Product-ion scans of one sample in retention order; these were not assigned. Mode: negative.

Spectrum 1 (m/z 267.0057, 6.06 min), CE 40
116.994	268
140.995	380
178.992	891
198.999	350
206.987	792
216.989	674
218.986	257
220.977	311
226.993	999
247.001	951

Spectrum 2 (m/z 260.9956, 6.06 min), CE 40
90.932	206
154.991	364
192.989	200
200.997	280
220.984	348
221.003	284
232.983	155
240.988	999
241.009	160
260.996	760

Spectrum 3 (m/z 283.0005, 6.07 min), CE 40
128.995	510
166.992	578
194.987	892
202.992	717
214.992	786
216.989	999
222.981	622
222.999	651
242.983	929
262.990	957

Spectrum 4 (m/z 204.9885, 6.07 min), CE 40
68.995	89
93.033	394
116.995	127
137.023	960
144.989	46
154.992	65
164.996	185
185.002	116
204.989	999

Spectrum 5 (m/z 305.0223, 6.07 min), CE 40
154.992	515
161.001	302
178.992	578
181.007	438
216.989	918
220.983	414
224.997	294
244.981	846
264.987	999
284.996	513

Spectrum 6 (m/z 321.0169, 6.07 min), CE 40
92.994	327
116.927	579
216.989	886
236.995	493
240.989	999
252.987	542
260.999	629
280.985	459
281.006	296
300.983	440

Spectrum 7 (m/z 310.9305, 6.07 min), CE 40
92.994	116
146.960	524
174.955	999
202.992	271
223.001	152
230.987	147
250.994	281
271.004	228
290.987	253
291.010	110

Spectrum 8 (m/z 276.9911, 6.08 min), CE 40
116.927	175
140.994	133
188.996	140
192.989	999
209.003	126
212.995	294
216.989	351
228.988	238
236.996	265
256.980	482

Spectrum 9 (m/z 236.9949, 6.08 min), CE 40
92.995	45
142.991	51
166.992	53
170.986	88
176.996	74
188.996	48
192.958	60
197.002	101
216.989	999
236.996	776

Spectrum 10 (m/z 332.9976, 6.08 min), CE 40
178.992	250
188.996	297
209.002	357
216.988	277
229.010	348
244.981	237
252.988	321
292.985	404
312.987	479
332.998	999

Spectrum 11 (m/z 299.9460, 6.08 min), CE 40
79.956	160
81.952	55
98.955	68
116.994	35
204.989	37
232.983	69
240.989	100
261.002	38
280.985	74
299.946	999

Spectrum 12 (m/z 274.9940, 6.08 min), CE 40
92.995	236
131.049	812
206.897	233
206.987	242
207.066	664
214.992	292
234.975	172
234.998	184
254.984	999
274.991	683

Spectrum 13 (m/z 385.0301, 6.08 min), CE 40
112.984	999
180.972	123
216.989	107
240.988	291
248.960	109
260.997	135
281.001	136
304.980	96
324.989	114
364.996	99

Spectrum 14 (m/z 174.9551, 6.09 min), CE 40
116.927	46
118.965	360
146.960	999
154.992	143
160.976	53
174.955	138

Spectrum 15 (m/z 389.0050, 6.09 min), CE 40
178.991	265
216.989	515
219.246	404
244.981	339
252.986	325
264.988	471
328.982	318
348.988	300
368.993	339
389.006	999

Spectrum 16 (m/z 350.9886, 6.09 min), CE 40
178.992	714
198.998	489
206.987	611
226.993	742
246.999	948
267.010	407
290.984	512
310.995	355
330.998	365
350.988	999

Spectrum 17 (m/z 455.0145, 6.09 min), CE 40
78.958	239
214.993	250
221.758	312
240.990	406
290.986	999
310.993	548
326.987	228
330.998	425
351.003	254
435.007	256

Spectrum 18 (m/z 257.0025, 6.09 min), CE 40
92.994	103
116.927	181
140.995	150
188.996	164
192.989	123
216.989	999
219.225	99
228.988	189
236.996	516
257.006	345

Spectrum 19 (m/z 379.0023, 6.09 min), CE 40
146.960	524
174.955	999
178.993	124
202.991	122
242.943	238
290.985	248
298.993	165
318.984	273
338.983	217
358.992	145

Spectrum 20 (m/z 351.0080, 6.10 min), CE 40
178.992	853
198.998	462
206.987	611
216.988	413
226.993	803
246.999	999
267.010	439
290.984	612
310.994	466
330.998	348

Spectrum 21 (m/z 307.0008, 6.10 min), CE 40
102.956	254
152.996	169
173.002	256
190.992	159
216.989	493
218.986	210
226.992	182
266.985	999
286.991	427
307.001	414

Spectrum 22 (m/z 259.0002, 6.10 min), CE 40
92.994	277
101.060	438
102.948	300
154.991	503
174.998	551
190.992	816
192.989	827
198.999	315
218.986	798
238.993	999

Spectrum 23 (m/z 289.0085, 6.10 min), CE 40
116.995	131
154.991	171
178.992	156
200.996	189
204.989	366
228.988	999
240.988	436
248.997	769
268.983	303
269.011	269

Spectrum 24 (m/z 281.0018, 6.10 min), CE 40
116.995	132
166.991	144
194.987	147
200.996	113
204.988	134
221.004	122
232.983	256
240.988	999
260.995	448
281.003	539

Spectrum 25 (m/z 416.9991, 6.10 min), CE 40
178.991	396
216.989	406
218.896	568
228.989	553
248.996	376
252.987	779
272.996	735
356.991	434
376.983	393
417.001	999

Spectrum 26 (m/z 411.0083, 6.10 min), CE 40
112.985	497
206.897	999
218.986	626
238.993	745
274.885	704
302.988	602
330.984	533
350.993	571
370.989	689
390.992	725

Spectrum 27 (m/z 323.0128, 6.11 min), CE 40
178.992	999
198.998	918
216.988	710
219.005	842
239.012	405
262.993	556
282.981	446
283.010	344
302.989	480
323.014	626

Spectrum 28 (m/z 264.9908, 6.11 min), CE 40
68.994	747
112.984	812
176.996	120
178.992	295
204.989	99
207.066	147
216.989	586
224.996	126
244.982	541
264.988	999

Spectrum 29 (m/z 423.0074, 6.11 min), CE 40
210.998	177
228.989	165
278.985	999
298.992	680
318.998	323
342.984	167
362.992	176
382.998	150
402.996	175
423.006	618

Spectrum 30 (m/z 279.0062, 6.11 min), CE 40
92.995	239
116.994	255
130.991	458
145.007	480
190.992	696
209.004	292
211.000	274
218.987	754
238.993	999
259.003	690

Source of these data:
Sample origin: Edwardsiella tarda
Instrument: Agilent 6470A
Sample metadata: time: 5 h; medium: M9 minimal medium; material: Bacterial cells; strain: ATCC 15947; treatment: exogenous L-arginine; sample source: Wild-type
Dataset: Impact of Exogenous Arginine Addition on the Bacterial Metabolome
